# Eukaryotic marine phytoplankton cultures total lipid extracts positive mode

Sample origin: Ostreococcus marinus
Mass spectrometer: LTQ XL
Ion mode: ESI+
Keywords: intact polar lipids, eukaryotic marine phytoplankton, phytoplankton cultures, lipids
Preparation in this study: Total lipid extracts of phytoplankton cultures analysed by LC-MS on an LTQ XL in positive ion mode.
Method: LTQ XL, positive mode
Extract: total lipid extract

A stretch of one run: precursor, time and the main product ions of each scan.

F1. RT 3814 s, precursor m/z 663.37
ions = {495.2769: 4, 526.6688: 2, 536.7438: 1, 551.2714: 41, 552.2393: 4, 603.4644: 1, 607.2881: 100, 608.3925: 11, 616.7001: 1, 645.2024: 1}

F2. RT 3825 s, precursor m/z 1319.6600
ions = {661.7979: 10, 971.5262: 12, 1125.0925: 8, 1175.4014: 13, 1182.1978: 12, 1219.1047: 9, 1250.2640: 10, 1271.1504: 11, 1278.9685: 15, 1292.0498: 9, 1294.8412: 31, 1297.9202: 100, 1300.2224: 39, 1302.1243: 10}

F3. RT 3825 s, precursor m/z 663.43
ions = {495.3517: 5, 526.5392: 1, 528.6569: 1, 551.1996: 41, 552.3055: 9, 594.6049: 2, 607.2499: 100, 608.3676: 18, 645.4932: 2, 647.0789: 1}

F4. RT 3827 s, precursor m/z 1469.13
ions = {1219.1106: 16, 1234.4810: 35, 1242.4943: 12, 1337.9373: 14, 1375.5144: 13, 1410.5443: 25, 1418.5946: 13, 1421.0219: 25, 1423.8820: 100, 1424.5189: 14, 1426.0983: 13, 1443.9176: 13, 1444.8776: 55, 1451.2119: 12}

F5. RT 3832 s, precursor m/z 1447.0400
ions = {716.6212: 29, 899.8303: 28, 1121.8386: 37, 1311.6318: 30, 1319.9353: 43, 1348.1958: 42, 1382.5981: 36, 1389.9927: 27, 1407.1592: 100, 1415.8097: 98, 1424.9476: 32, 1427.0677: 34, 1428.4042: 42, 1432.4418: 24}

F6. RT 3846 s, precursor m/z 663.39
ions = {495.3448: 4, 526.7142: 2, 551.2244: 39, 552.3194: 6, 594.6629: 2, 604.6884: 1, 607.2870: 100, 608.2890: 13, 645.5193: 1}

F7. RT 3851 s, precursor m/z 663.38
ions = {495.2538: 4, 551.1835: 40, 552.3009: 7, 593.6103: 1, 594.6332: 1, 607.2425: 100, 608.2847: 15, 645.5735: 1}

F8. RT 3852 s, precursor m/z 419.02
ions = {126.9833: 44, 148.9648: 81, 167.0277: 9, 274.7438: 100, 282.8212: 7, 290.1123: 4, 292.2209: 4, 293.0588: 42, 350.8068: 15, 358.0829: 5, 358.8439: 11, 360.7612: 4, 383.0736: 4, 401.2804: 8}

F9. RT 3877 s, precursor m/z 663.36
ions = {495.2488: 4, 526.7253: 1, 551.1850: 40, 552.2795: 5, 604.8544: 1, 607.2828: 100, 608.2950: 13}

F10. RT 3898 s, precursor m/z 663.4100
ions = {495.2653: 4, 526.6586: 1, 551.2358: 43, 552.3411: 9, 594.7147: 2, 607.2682: 100, 608.3190: 15, 644.6328: 1, 645.5338: 2}

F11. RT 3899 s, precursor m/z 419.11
ions = {126.9328: 40, 148.9258: 86, 166.9261: 7, 273.8351: 8, 274.8151: 100, 281.9348: 7, 282.8590: 11, 290.2089: 4, 293.0164: 46, 349.7678: 4, 350.8738: 8, 357.9705: 4, 382.9952: 4, 401.1131: 10}
